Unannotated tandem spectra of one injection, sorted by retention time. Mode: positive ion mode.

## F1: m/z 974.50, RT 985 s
mass/charge | Int.
516.2842 | 8
532.2776 | 19
610.1431 | 9
611.1560 | 9
614.1683 | 12
616.1745 | 100
617.1633 | 40
618.1841 | 12
654.1227 | 17
694.3670 | 8
702.3596 | 9
951.4589 | 10
952.3497 | 9
952.4581 | 12
953.3303 | 10
954.3322 | 13
956.3436 | 20
957.3334 | 12
964.3492 | 18
964.6014 | 9
967.5895 | 9
968.5324 | 9
969.3724 | 9
969.5187 | 16
971.6014 | 9
972.0463 | 10
972.1620 | 8
974.5084 | 11

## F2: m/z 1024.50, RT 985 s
mass/charge | Int.
415.0970 | 10
416.2101 | 14
616.1765 | 100
617.1791 | 36
999.1626 | 15
1002.3764 | 13
1003.6655 | 14
1004.3216 | 14
1006.4727 | 13
1007.5143 | 12
1008.1053 | 12
1008.4826 | 16
1009.4920 | 13
1009.5847 | 13
1010.3953 | 13
1010.5062 | 11
1010.6294 | 18
1010.8699 | 14
1010.9626 | 12
1011.5091 | 14
1011.8396 | 12
1013.5522 | 18
1015.3743 | 20
1016.6138 | 12
1017.3130 | 14
1020.5826 | 20
1021.6251 | 11
1022.2943 | 19

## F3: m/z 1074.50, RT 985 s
mass/charge | Int.
416.2156 | 29
532.2877 | 48
533.2885 | 17
559.2047 | 16
616.1755 | 100
617.1821 | 32
1051.5413 | 23
1052.3665 | 18
1053.4064 | 21
1054.9086 | 49
1055.5380 | 23
1058.6677 | 32
1059.6678 | 16
1060.6611 | 16
1061.4845 | 31
1062.1610 | 21
1062.3895 | 25
1062.7042 | 45
1063.2811 | 23
1063.9752 | 21
1065.6183 | 30
1067.5184 | 21
1068.3584 | 21
1070.5403 | 18
1071.4276 | 31
1072.3246 | 18
1072.6298 | 21
1074.4879 | 16

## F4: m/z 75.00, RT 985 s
mass/charge | Int.
53.0006 | 12
53.0377 | 6
54.0004 | 3
55.0530 | 8
58.8656 | 5
59.0487 | 100
60.0466 | 6
60.0803 | 9
61.0378 | 14
61.0801 | 3
65.0360 | 3
69.0445 | 31
70.0617 | 13
72.0420 | 6
72.0792 | 9
73.0609 | 1

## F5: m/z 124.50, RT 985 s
mass/charge | Int.
55.0517 | 6
58.0648 | 58
59.0489 | 37
59.0719 | 21
65.0378 | 14
71.0471 | 7
72.0779 | 9
73.0639 | 18
77.0399 | 17
79.0536 | 6
89.0577 | 5
91.0528 | 15
92.0457 | 6
94.0631 | 6
103.0546 | 7
106.0652 | 8
107.0775 | 8
108.0804 | 6
114.0896 | 13
115.0859 | 7
116.0665 | 5
117.0604 | 6
118.0857 | 100
119.0892 | 16
120.0419 | 6
120.0823 | 10
121.0286 | 19
122.0962 | 16

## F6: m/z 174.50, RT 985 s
mass/charge | Int.
59.0469 | 19
65.0353 | 16
73.0642 | 23
77.0378 | 21
81.0679 | 16
89.0600 | 18
93.0665 | 23
95.0479 | 16
102.0890 | 19
105.0681 | 24
107.0464 | 34
118.0693 | 21
121.0232 | 30
128.0631 | 17
132.0777 | 17
135.0422 | 64
137.0940 | 16
147.0748 | 22
149.0196 | 71
150.0234 | 19
157.0871 | 16
158.0946 | 28
158.1530 | 100
159.0674 | 20
162.1139 | 22
167.0692 | 23
169.0876 | 23
170.0954 | 24

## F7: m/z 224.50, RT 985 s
mass/charge | Int.
69.0676 | 26
73.0629 | 25
77.0370 | 19
81.0691 | 16
91.0525 | 23
93.0688 | 22
119.0481 | 16
122.0671 | 16
149.0209 | 100
149.1291 | 17
159.0646 | 24
165.0538 | 33
173.1318 | 16
176.1470 | 14
177.1256 | 17
199.1402 | 18
203.1448 | 15
205.1562 | 86
207.1611 | 16
209.1496 | 14
212.1464 | 18
213.1363 | 20
214.2514 | 19
217.1091 | 34
219.1711 | 14
220.1024 | 15
220.1804 | 26
222.1122 | 15

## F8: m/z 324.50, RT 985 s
mass/charge | Int.
112.8970 | 70
129.0193 | 49
131.0855 | 56
133.1015 | 51
151.1131 | 49
183.0473 | 52
185.0818 | 99
211.0813 | 69
263.2201 | 76
267.2003 | 56
276.2050 | 49
277.2148 | 55
281.2505 | 52
283.1804 | 57
295.2287 | 67
301.1423 | 54
304.2959 | 56
305.0868 | 52
307.1812 | 59
307.2480 | 47
309.2148 | 75
311.2239 | 66
312.3281 | 81
314.3419 | 100
317.1241 | 82
319.1731 | 53
321.1380 | 60
321.2143 | 55

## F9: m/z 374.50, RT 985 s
mass/charge | Int.
85.0281 | 27
135.1166 | 32
149.0238 | 99
151.0969 | 34
191.1791 | 27
220.1705 | 26
257.0737 | 26
267.0016 | 28
339.2341 | 21
351.1950 | 73
353.2117 | 80
354.2158 | 27
355.0696 | 46
355.2182 | 39
356.2657 | 24
357.1319 | 54
357.2821 | 74
358.2831 | 35
360.3463 | 97
361.3553 | 25
365.1736 | 33
365.2840 | 39
366.2951 | 27
367.1790 | 38
370.2948 | 28
371.2252 | 25
371.2755 | 64
372.3100 | 100

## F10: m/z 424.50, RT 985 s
mass/charge | Int.
112.8941 | 43
119.0839 | 48
149.0235 | 44
223.0607 | 40
295.1016 | 41
313.2538 | 42
341.0199 | 42
357.2760 | 74
381.2368 | 41
383.2336 | 54
391.2806 | 57
401.2261 | 57
403.2149 | 80
404.2503 | 45
404.3686 | 58
408.3015 | 59
409.1476 | 100
410.1563 | 50
410.2784 | 49
411.2458 | 50
413.2673 | 40
415.1039 | 43
415.2184 | 68
416.2536 | 40
419.2242 | 74
420.3284 | 82
421.2902 | 52
422.2638 | 63

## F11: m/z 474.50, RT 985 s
mass/charge | Int.
104.1058 | 21
124.9997 | 5
147.0671 | 5
184.0732 | 100
185.0763 | 7
207.0333 | 5
221.0827 | 6
257.2221 | 7
311.2615 | 9
337.2700 | 26
338.2744 | 7
341.0182 | 19
342.0179 | 5
369.1185 | 5
429.0906 | 12
430.0847 | 5
431.0824 | 5
445.1159 | 13
446.1234 | 7
453.1695 | 13
455.1714 | 6
457.2370 | 5
459.2667 | 5
464.2863 | 6
465.1250 | 5
465.2539 | 5
465.3333 | 6
469.3101 | 5

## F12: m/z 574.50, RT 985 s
mass/charge | Int.
133.0876 | 13
239.1519 | 18
283.1785 | 11
337.2742 | 35
441.1091 | 21
464.2886 | 39
521.2445 | 18
523.2150 | 12
535.3832 | 13
551.3026 | 14
551.4998 | 12
552.4049 | 19
554.2076 | 13
555.1865 | 12
557.3643 | 12
559.2012 | 100
559.3030 | 14
560.2062 | 36
561.2979 | 27
562.3247 | 11
563.3192 | 19
565.3389 | 14
566.3958 | 12
567.2802 | 11
568.1583 | 12
569.2477 | 12
570.2965 | 13
570.4277 | 16

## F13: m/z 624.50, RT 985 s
mass/charge | Int.
355.0723 | 2
361.2727 | 2
557.1628 | 9
558.1640 | 5
603.2980 | 2
604.3622 | 2
610.1851 | 5
611.1794 | 4
612.1863 | 2
613.1871 | 1
613.3116 | 2
614.1831 | 10
615.1799 | 5
616.1771 | 100
617.1812 | 48
617.3732 | 2
618.1824 | 14
619.1857 | 3
620.1902 | 1
621.3187 | 1

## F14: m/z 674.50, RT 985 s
mass/charge | Int.
429.0889 | 2
557.1626 | 3
608.1588 | 2
610.1442 | 13
611.1477 | 5
614.1773 | 8
615.1768 | 4
616.1793 | 100
617.1800 | 40
618.1810 | 10
638.1585 | 10
639.1558 | 4
640.1686 | 2
652.1364 | 4
654.1355 | 45
655.1345 | 15
656.1693 | 2
657.3508 | 2
659.2571 | 7
659.3239 | 3
660.3459 | 2
661.1730 | 3
661.2606 | 3
661.3926 | 6
662.3881 | 3
663.4005 | 2
665.3758 | 2
672.1476 | 9

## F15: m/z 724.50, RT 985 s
mass/charge | Int.
184.0734 | 16
610.1598 | 9
611.1431 | 30
612.1450 | 12
616.1772 | 44
617.1804 | 18
654.1373 | 29
655.1351 | 100
656.1293 | 44
657.1432 | 19
672.1357 | 12
673.1359 | 15
692.0917 | 15
700.1447 | 11
701.1408 | 60
702.1444 | 29
702.4594 | 10
703.1384 | 13
703.5776 | 20
704.5781 | 13
705.4187 | 22
706.4326 | 11
707.4025 | 10
708.4327 | 10
709.4058 | 27
710.4220 | 15
720.3538 | 10
722.1191 | 9

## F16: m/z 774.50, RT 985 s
mass/charge | Int.
184.0735 | 12
615.1661 | 13
616.1796 | 100
617.1809 | 41
751.4570 | 17
753.4025 | 27
754.4995 | 12
755.4656 | 13
756.5762 | 12
758.1456 | 14
758.2453 | 22
758.4732 | 23
759.2422 | 27
759.3573 | 13
760.2307 | 22
761.2233 | 15
762.4273 | 16
763.2264 | 12
763.3807 | 28
765.4381 | 15
767.3350 | 14
768.4315 | 13
769.3356 | 18
769.4723 | 23
770.3973 | 15
771.4059 | 12
771.5350 | 13
772.5560 | 27

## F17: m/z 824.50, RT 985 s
mass/charge | Int.
516.3064 | 20
532.2971 | 28
551.5071 | 22
577.5272 | 20
616.1773 | 100
617.1857 | 43
766.0225 | 33
768.0176 | 22
776.0486 | 19
804.5150 | 28
805.4265 | 25
806.5620 | 26
807.5750 | 25
808.5129 | 30
810.3722 | 32
810.5172 | 22
811.4972 | 18
812.0245 | 21
813.3476 | 19
813.4069 | 27
815.4387 | 26
816.5597 | 62
817.0087 | 21
817.4859 | 42
817.6060 | 21
819.5449 | 33
821.4557 | 18
822.5295 | 19

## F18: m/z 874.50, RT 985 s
mass/charge | Int.
112.8932 | 16
532.2886 | 13
551.4991 | 14
577.5137 | 12
578.5165 | 13
579.5280 | 12
614.1852 | 14
616.1778 | 100
617.1821 | 44
618.1844 | 14
622.4527 | 13
750.0403 | 16
850.4276 | 15
851.4474 | 13
852.7878 | 19
853.4042 | 16
854.6871 | 15
856.5538 | 26
857.4021 | 30
858.3951 | 13
860.3594 | 14
863.3993 | 17
867.4416 | 12
868.5264 | 12
869.4063 | 17
870.5351 | 12
871.4322 | 14
872.2153 | 12

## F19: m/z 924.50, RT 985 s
mass/charge | Int.
532.2744 | 16
616.1751 | 100
617.1747 | 38
618.1916 | 13
654.1363 | 11
694.3594 | 14
696.3741 | 11
754.3434 | 10
842.2764 | 10
902.5770 | 13
903.4270 | 14
904.6044 | 13
906.2393 | 15
906.6018 | 11
907.3556 | 13
907.4324 | 20
909.2397 | 11
912.3940 | 10
913.4929 | 13
914.5360 | 14
915.3771 | 13
916.4164 | 15
918.4571 | 15
919.5092 | 14
920.2943 | 22
921.5108 | 20
921.9757 | 14
922.5721 | 9

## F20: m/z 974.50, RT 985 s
mass/charge | Int.
532.2789 | 19
614.1797 | 10
616.1764 | 100
617.1709 | 51
618.1705 | 17
654.1328 | 22
951.4557 | 14
952.3242 | 12
952.5563 | 10
953.3901 | 11
954.3342 | 11
954.4714 | 12
956.3486 | 18
957.2971 | 9
957.3751 | 7
959.3759 | 12
961.5145 | 7
962.5314 | 8
963.4259 | 8
964.3840 | 11
965.3088 | 9
966.8036 | 8
968.3676 | 13
969.3196 | 9
969.5483 | 10
971.4467 | 12
972.5593 | 13
974.5133 | 7

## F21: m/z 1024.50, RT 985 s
mass/charge | Int.
614.1942 | 12
616.1709 | 100
617.1794 | 28
654.1312 | 32
655.1249 | 14
702.3406 | 10
1000.7562 | 12
1000.9802 | 13
1002.5009 | 11
1002.6117 | 12
1005.3623 | 17
1005.5831 | 11
1006.3663 | 22
1007.0387 | 13
1007.3151 | 19
1007.4596 | 11
1008.4456 | 20
1008.4879 | 14
1009.3843 | 12
1009.4802 | 17
1010.5089 | 14
1014.4722 | 14
1014.6088 | 11
1015.3452 | 15
1017.3544 | 12
1018.4843 | 10
1020.3276 | 18
1020.4813 | 16

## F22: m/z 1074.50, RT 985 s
mass/charge | Int.
416.2211 | 26
616.1743 | 100
617.1821 | 58
1053.6610 | 15
1053.9396 | 15
1054.5277 | 15
1055.5267 | 17
1056.3850 | 16
1057.0951 | 24
1059.8580 | 30
1061.4662 | 17
1062.5293 | 19
1062.6736 | 22
1064.1562 | 26
1064.6115 | 22
1065.5370 | 23
1066.5289 | 25
1067.5312 | 19
1068.4259 | 20
1070.1139 | 18
1070.5819 | 15
1071.4940 | 27
1072.3986 | 15

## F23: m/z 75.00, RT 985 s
mass/charge | Int.
50.0138 | 4
51.0225 | 5
53.0023 | 16
53.0384 | 3
54.0347 | 2
55.0545 | 3
58.0751 | 5
58.8700 | 2
59.0496 | 100
60.0497 | 10
60.0800 | 4
61.0279 | 5
61.0425 | 5
65.0354 | 1
69.0439 | 21
70.0657 | 2
72.0813 | 2
73.0656 | 3

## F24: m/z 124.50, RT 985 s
mass/charge | Int.
51.0211 | 5
57.0702 | 9
58.0649 | 60
59.0486 | 25
59.0706 | 18
60.0480 | 4
65.0382 | 23
70.0655 | 4
72.0797 | 30
73.0642 | 15
77.0371 | 8
79.0527 | 5
80.0246 | 4
80.0482 | 5
89.0566 | 5
91.0537 | 7
93.0391 | 5
93.0589 | 8
103.0519 | 5
107.0722 | 8
109.0732 | 9
113.1156 | 5
114.0910 | 5
118.0846 | 100
120.0799 | 11
121.0252 | 14
121.0902 | 6
122.0945 | 16

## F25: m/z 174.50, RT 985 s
mass/charge | Int.
59.0491 | 13
73.0660 | 24
89.0580 | 12
93.0695 | 12
102.0920 | 13
105.0352 | 13
105.0702 | 14
107.0495 | 16
114.8929 | 12
121.0340 | 15
123.0761 | 12
133.0655 | 35
135.0462 | 48
135.0993 | 13
149.0243 | 63
150.0289 | 13
151.1200 | 17
156.0845 | 15
158.0975 | 24
158.1550 | 100
159.0724 | 18
162.1177 | 22
163.0406 | 13
163.1239 | 14
165.0942 | 14
167.0720 | 16
169.0832 | 20
170.0960 | 15

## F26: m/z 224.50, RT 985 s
mass/charge | Int.
69.0702 | 22
73.0639 | 24
77.0386 | 19
91.0552 | 22
93.0708 | 31
95.0851 | 19
119.0866 | 20
121.1010 | 23
129.0685 | 22
131.0965 | 16
141.0018 | 20
145.1014 | 24
147.1176 | 18
149.0238 | 98
153.0665 | 19
158.0276 | 18
159.0646 | 40
165.0573 | 43
177.0560 | 23
193.1602 | 17
198.1006 | 21
205.1583 | 100
207.1643 | 37
214.2531 | 16
219.1767 | 28
220.1780 | 40
221.1827 | 18
222.1107 | 20

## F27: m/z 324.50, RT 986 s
mass/charge | Int.
112.8942 | 58
129.0190 | 48
143.0322 | 41
183.0438 | 50
185.0788 | 79
199.1735 | 44
209.1156 | 60
217.1127 | 45
251.1960 | 55
263.1848 | 51
277.2164 | 62
279.1928 | 49
279.2310 | 63
281.2479 | 42
285.2120 | 43
297.2460 | 50
302.2896 | 76
304.2972 | 54
307.1846 | 82
309.2022 | 61
310.2285 | 45
312.3265 | 100
313.2302 | 47
317.1141 | 66
318.2883 | 49
320.2878 | 46
321.1343 | 68
322.2314 | 68

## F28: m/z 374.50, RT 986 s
mass/charge | Int.
85.0264 | 32
112.8934 | 22
129.0531 | 17
135.1157 | 21
147.1153 | 21
149.0211 | 88
191.1781 | 20
193.1011 | 19
220.1689 | 23
340.2950 | 17
351.1925 | 46
353.2064 | 57
355.0755 | 35
355.2243 | 34
357.1356 | 32
357.2762 | 74
358.2801 | 19
359.2778 | 23
360.3479 | 100
361.3499 | 19
364.2403 | 20
365.1752 | 35
365.2833 | 26
366.2995 | 17
367.1861 | 34
369.2048 | 23
371.2768 | 54
372.3109 | 80

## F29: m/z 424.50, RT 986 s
mass/charge | Int.
112.8954 | 32
119.0864 | 44
195.1207 | 52
207.0311 | 37
255.0805 | 38
277.2190 | 38
295.1076 | 43
357.2754 | 61
358.2791 | 33
389.2572 | 34
400.2366 | 38
401.2248 | 51
403.2375 | 51
404.3577 | 53
405.2884 | 32
407.2217 | 34
408.2804 | 59
409.1393 | 100
409.2489 | 47
409.3441 | 42
410.2582 | 34
411.2530 | 31
415.0951 | 52
415.2365 | 39
419.2153 | 42
420.2119 | 34
421.2338 | 51
422.2677 | 37

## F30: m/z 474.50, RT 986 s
mass/charge | Int.
104.1070 | 25
147.0651 | 6
184.0732 | 100
185.0760 | 8
221.0838 | 5
257.2254 | 6
311.2594 | 8
337.2747 | 50
338.2769 | 13
341.0198 | 19
342.0172 | 7
369.1232 | 6
429.0918 | 11
445.1224 | 15
446.1198 | 9
447.1176 | 6
452.3562 | 5
453.1687 | 25
454.1721 | 7
455.3036 | 5
457.2625 | 11
459.2737 | 6
461.2412 | 8
462.1555 | 9
464.2954 | 7
469.2528 | 7
469.3026 | 6
470.3326 | 6

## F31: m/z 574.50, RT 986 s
mass/charge | Int.
239.1491 | 21
279.2356 | 15
337.2747 | 33
338.2783 | 16
367.3381 | 14
441.1032 | 22
464.2821 | 37
521.2479 | 22
535.3857 | 16
551.2853 | 18
552.3979 | 14
553.1307 | 23
553.2932 | 15
554.2126 | 15
555.2029 | 14
556.1900 | 14
558.2961 | 16
559.2034 | 100
559.3146 | 17
560.2119 | 50
561.2105 | 26
561.3173 | 25
562.2905 | 14
563.3052 | 19
568.1540 | 14
569.2953 | 24
570.3023 | 17
571.3120 | 19

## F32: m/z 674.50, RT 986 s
mass/charge | Int.
429.0912 | 2
557.1635 | 3
594.1706 | 2
610.1406 | 14
611.1400 | 4
614.1766 | 9
615.1923 | 3
616.1760 | 100
617.1775 | 52
618.1818 | 11
619.1839 | 2
638.1510 | 7
639.1575 | 3
652.1373 | 4
654.1306 | 39
655.1359 | 13
656.1537 | 2
657.3557 | 2
657.4954 | 2
659.2880 | 6
661.1719 | 2
661.2685 | 3
661.3936 | 6
662.3911 | 3
664.3680 | 2
671.4470 | 2
672.1417 | 10
674.5099 | 6

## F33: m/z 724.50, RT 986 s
mass/charge | Int.
184.0733 | 18
610.1427 | 10
611.1536 | 24
612.1545 | 9
616.1732 | 47
617.1707 | 16
648.0964 | 10
654.1434 | 26
655.1381 | 100
656.1385 | 55
657.1393 | 17
672.1410 | 9
673.1409 | 32
674.1449 | 10
676.1262 | 9
692.0948 | 16
701.1461 | 73
702.1452 | 30
703.1379 | 11
703.5784 | 20
704.4366 | 9
705.4116 | 25
706.4142 | 14
707.4285 | 10
709.4194 | 36
710.4085 | 10
712.4385 | 10
715.4434 | 8

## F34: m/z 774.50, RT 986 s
mass/charge | Int.
616.1764 | 100
617.1838 | 32
716.3694 | 11
751.4606 | 19
752.0648 | 16
752.4719 | 13
754.4415 | 13
756.4189 | 25
756.5634 | 11
757.4045 | 13
758.2393 | 27
759.2224 | 28
759.2873 | 13
759.3920 | 17
759.4749 | 16
760.2197 | 23
761.3890 | 14
763.4115 | 15
764.4218 | 12
765.4376 | 12
765.5138 | 12
767.4911 | 25
768.4210 | 11
768.6500 | 18
770.5275 | 12
771.3500 | 17
771.4745 | 15
772.5331 | 29

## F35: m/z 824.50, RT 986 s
mass/charge | Int.
473.2009 | 16
527.1811 | 20
532.2851 | 43
616.1771 | 100
617.1866 | 42
654.1415 | 18
750.0566 | 20
766.0403 | 29
768.0247 | 21
776.0569 | 16
801.3233 | 22
806.5629 | 22
807.5619 | 18
810.4623 | 16
810.6080 | 16
811.4772 | 20
813.0504 | 19
813.3710 | 18
813.5201 | 24
814.5621 | 24
815.4247 | 19
815.5588 | 20
816.3679 | 18
816.5698 | 46
818.4536 | 22
819.4108 | 20
820.4398 | 24
820.7314 | 22

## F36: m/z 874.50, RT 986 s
mass/charge | Int.
532.2820 | 11
577.5144 | 11
579.5318 | 11
593.5125 | 10
616.1717 | 100
617.1734 | 27
618.1810 | 12
618.4393 | 11
654.1385 | 9
678.4207 | 12
850.5643 | 10
850.7666 | 13
851.4921 | 11
851.7620 | 9
852.4339 | 12
852.6560 | 9
856.5605 | 12
857.3497 | 18
857.4084 | 15
859.3633 | 15
860.3788 | 11
860.5101 | 11
861.4557 | 16
863.4039 | 12
863.4744 | 16
864.4105 | 14
867.2185 | 10
868.4059 | 12

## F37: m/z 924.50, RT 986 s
mass/charge | Int.
532.2668 | 19
616.1769 | 100
617.1735 | 66
618.2009 | 18
638.1552 | 10
654.1210 | 13
692.3734 | 14
702.3379 | 17
752.3286 | 11
848.2676 | 10
902.6071 | 14
903.4521 | 14
904.6133 | 14
905.6116 | 10
907.3132 | 15
907.4400 | 18
908.5417 | 24
909.4264 | 10
910.3655 | 11
911.3622 | 20
911.5483 | 10
915.3364 | 14
915.4426 | 20
917.3331 | 10
918.4198 | 17
920.2821 | 11
921.4442 | 14
921.5275 | 23

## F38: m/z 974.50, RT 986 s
mass/charge | Int.
416.2163 | 8
532.2783 | 15
615.1868 | 11
616.1764 | 100
617.1816 | 49
654.1400 | 21
953.3538 | 17
953.5742 | 11
953.9637 | 9
954.3458 | 11
956.3480 | 12
957.3600 | 8
958.2538 | 9
960.2429 | 8
961.6459 | 9
961.9636 | 9
962.4247 | 13
963.2844 | 8
963.3840 | 10
964.3498 | 9
965.3925 | 12
966.3770 | 11
968.1017 | 9
969.3815 | 15
970.3373 | 8
970.4163 | 10
970.6313 | 8
971.3993 | 8

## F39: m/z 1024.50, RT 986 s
mass/charge | Int.
416.2164 | 12
532.2822 | 14
616.1777 | 100
617.1778 | 33
654.1379 | 10
1001.5053 | 12
1002.4996 | 11
1003.3578 | 10
1005.2841 | 12
1006.0938 | 14
1006.4495 | 10
1007.4193 | 10
1008.2861 | 15
1008.4964 | 11
1009.4510 | 13
1009.5208 | 24
1011.8665 | 14
1013.5886 | 11
1015.3773 | 15
1016.2048 | 10
1017.3358 | 10
1017.5165 | 11
1018.4237 | 10
1018.5454 | 11
1019.6597 | 11
1020.5114 | 11
1021.4906 | 11
1022.4116 | 9

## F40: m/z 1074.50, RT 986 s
mass/charge | Int.
416.2147 | 19
532.2849 | 12
616.1680 | 100
617.1855 | 41
740.3263 | 15
1047.7435 | 21
1052.5275 | 29
1053.4073 | 28
1053.5957 | 12
1053.7974 | 11
1054.4626 | 14
1056.5088 | 11
1057.1230 | 22
1057.5967 | 23
1058.5460 | 13
1060.3151 | 21
1061.4528 | 12
1063.4198 | 11
1064.4364 | 23
1065.7505 | 15
1067.1063 | 17
1067.4292 | 18
1069.5989 | 20
1070.9294 | 12
1071.3639 | 15
1072.3945 | 30

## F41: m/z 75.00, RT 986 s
mass/charge | Int.
50.0145 | 1
51.0216 | 5
53.0022 | 18
53.0378 | 6
58.0634 | 10
59.0487 | 100
60.0444 | 16
60.0808 | 7
61.0295 | 16
61.0824 | 2
65.0402 | 3
66.0434 | 1
69.0437 | 28
70.0633 | 12
72.0432 | 6
72.0801 | 7

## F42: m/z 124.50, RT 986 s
mass/charge | Int.
51.0230 | 4
55.0550 | 5
58.0653 | 63
59.0494 | 24
59.0730 | 13
65.0384 | 18
67.0525 | 5
69.0704 | 6
72.0806 | 14
73.0649 | 11
77.0393 | 10
81.0712 | 6
91.0535 | 13
93.0354 | 4
93.0575 | 9
103.0540 | 6
108.0802 | 10
111.0821 | 6
112.8961 | 4
114.0962 | 7
117.0667 | 8
118.0864 | 100
119.0914 | 11
120.0784 | 5
121.0284 | 11
121.0837 | 7
122.0572 | 5
122.0948 | 5

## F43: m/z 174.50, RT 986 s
mass/charge | Int.
73.0638 | 23
103.0566 | 19
105.0725 | 18
107.0494 | 15
109.1007 | 15
115.0540 | 23
121.0297 | 25
128.0592 | 15
133.0637 | 21
135.0441 | 65
135.1013 | 18
141.0683 | 15
144.0840 | 16
149.0241 | 56
153.0667 | 15
153.1269 | 14
154.1219 | 16
158.0981 | 19
158.1523 | 100
161.1014 | 17
162.1141 | 16
163.0377 | 18
163.1208 | 16
164.1398 | 24
165.0867 | 16
167.1172 | 16
169.0795 | 15
170.1004 | 19

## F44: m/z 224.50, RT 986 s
mass/charge | Int.
57.0692 | 16
69.0705 | 17
73.0646 | 19
77.0384 | 20
79.0555 | 15
91.0546 | 22
93.0707 | 26
109.1009 | 14
119.0888 | 15
121.0644 | 14
131.0875 | 14
141.0746 | 18
145.1038 | 14
149.0237 | 100
159.0657 | 31
165.0556 | 37
175.1513 | 17
177.0577 | 20
177.1270 | 21
197.1079 | 16
202.0578 | 17
205.1599 | 88
206.1591 | 14
207.1699 | 21
214.0921 | 14
219.1732 | 18
220.1805 | 46
222.1120 | 34

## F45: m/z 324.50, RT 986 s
mass/charge | Int.
69.0686 | 50
95.0837 | 58
112.8942 | 100
114.8903 | 48
121.1023 | 47
133.0986 | 60
135.1153 | 57
171.1173 | 52
183.0483 | 51
185.0778 | 68
197.9278 | 57
199.1680 | 77
211.0830 | 54
217.1053 | 49
225.0961 | 55
277.2159 | 80
281.2428 | 100
291.1971 | 77
301.1360 | 62
303.1990 | 49
309.2046 | 67
311.2029 | 80
312.3231 | 97
313.2474 | 55
314.3380 | 49
317.1120 | 77
319.1873 | 47
321.1409 | 53

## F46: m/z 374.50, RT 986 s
mass/charge | Int.
85.0279 | 28
95.0839 | 18
112.8939 | 20
119.0847 | 23
121.1007 | 19
129.0527 | 26
135.1136 | 30
149.0214 | 100
151.0975 | 19
220.1667 | 24
259.2161 | 18
267.0005 | 23
345.2587 | 18
351.1972 | 44
353.1355 | 22
353.2123 | 48
355.0826 | 31
355.2130 | 43
357.1346 | 20
357.2787 | 38
358.2827 | 30
360.3460 | 88
361.3492 | 23
365.1714 | 24
365.2866 | 20
367.1776 | 26
371.2687 | 25
372.3084 | 52

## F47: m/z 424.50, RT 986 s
mass/charge | Int.
112.8933 | 55
119.0856 | 64
135.1165 | 50
195.1222 | 81
207.0298 | 37
253.1967 | 44
277.2122 | 39
295.0971 | 46
357.2791 | 74
399.2505 | 43
401.2397 | 63
403.2447 | 78
405.1728 | 91
405.2538 | 42
405.3194 | 37
407.1831 | 36
408.2847 | 70
409.1469 | 100
409.3221 | 38
410.2299 | 42
410.3339 | 58
411.2621 | 55
415.1027 | 58
415.2131 | 67
416.2165 | 63
419.2187 | 69
421.2366 | 47
422.2591 | 56

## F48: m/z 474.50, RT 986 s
mass/charge | Int.
104.1076 | 27
184.0737 | 100
185.0775 | 9
221.0874 | 7
311.2598 | 9
337.2750 | 65
338.2765 | 18
341.0183 | 23
369.1233 | 8
370.1265 | 9
429.0867 | 23
430.0912 | 12
445.1224 | 23
446.1251 | 9
447.1187 | 12
448.1200 | 8
451.2849 | 7
453.1730 | 25
454.2941 | 7
455.1939 | 9
455.3094 | 7
457.2619 | 7
458.2930 | 7
461.3254 | 7
462.1550 | 7
464.2886 | 9
465.2879 | 12
467.2409 | 7

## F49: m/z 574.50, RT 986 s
mass/charge | Int.
133.0860 | 17
239.1474 | 20
283.1715 | 23
337.2733 | 43
441.1044 | 29
464.2794 | 41
482.3089 | 13
521.2437 | 18
535.3885 | 22
552.4129 | 17
553.3419 | 22
554.2047 | 20
555.1920 | 40
555.3645 | 16
557.3391 | 23
558.2958 | 35
559.1981 | 100
560.2026 | 31
560.3713 | 13
561.3119 | 30
562.2944 | 18
563.3250 | 22
565.3512 | 14
566.3561 | 14
568.1439 | 14
569.2886 | 18
570.2912 | 19
571.3000 | 20

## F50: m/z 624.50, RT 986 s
mass/charge | Int.
355.0679 | 2
356.0685 | 1
361.2727 | 1
557.1624 | 9
558.1657 | 4
559.1646 | 1
610.1806 | 3
611.1749 | 2
612.1801 | 2
614.1766 | 8
615.1842 | 4
616.1732 | 100
617.1790 | 52
618.1832 | 30
619.1747 | 3

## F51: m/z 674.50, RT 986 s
mass/charge | Int.
557.1633 | 2
610.1406 | 12
611.1390 | 4
614.1794 | 7
615.1887 | 5
616.1772 | 100
617.1802 | 47
618.1806 | 11
619.1917 | 2
638.1572 | 7
639.1647 | 4
652.1362 | 4
652.4230 | 1
653.1442 | 2
654.1343 | 40
655.1372 | 16
656.1606 | 2
659.2581 | 2
659.3063 | 4
661.1780 | 4
661.2787 | 2
661.3934 | 3
663.3937 | 2
664.1583 | 2
667.3605 | 3
668.3763 | 2
672.1433 | 10
674.5086 | 8

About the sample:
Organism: Homo sapiens
Acquired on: TripleTOF 5600+
Study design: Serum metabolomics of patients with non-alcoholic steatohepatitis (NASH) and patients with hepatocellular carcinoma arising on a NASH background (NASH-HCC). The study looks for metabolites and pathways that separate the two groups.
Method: SWATH positive mode
Material: serum
Clinical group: NASH with hepatocellular carcinoma
Study: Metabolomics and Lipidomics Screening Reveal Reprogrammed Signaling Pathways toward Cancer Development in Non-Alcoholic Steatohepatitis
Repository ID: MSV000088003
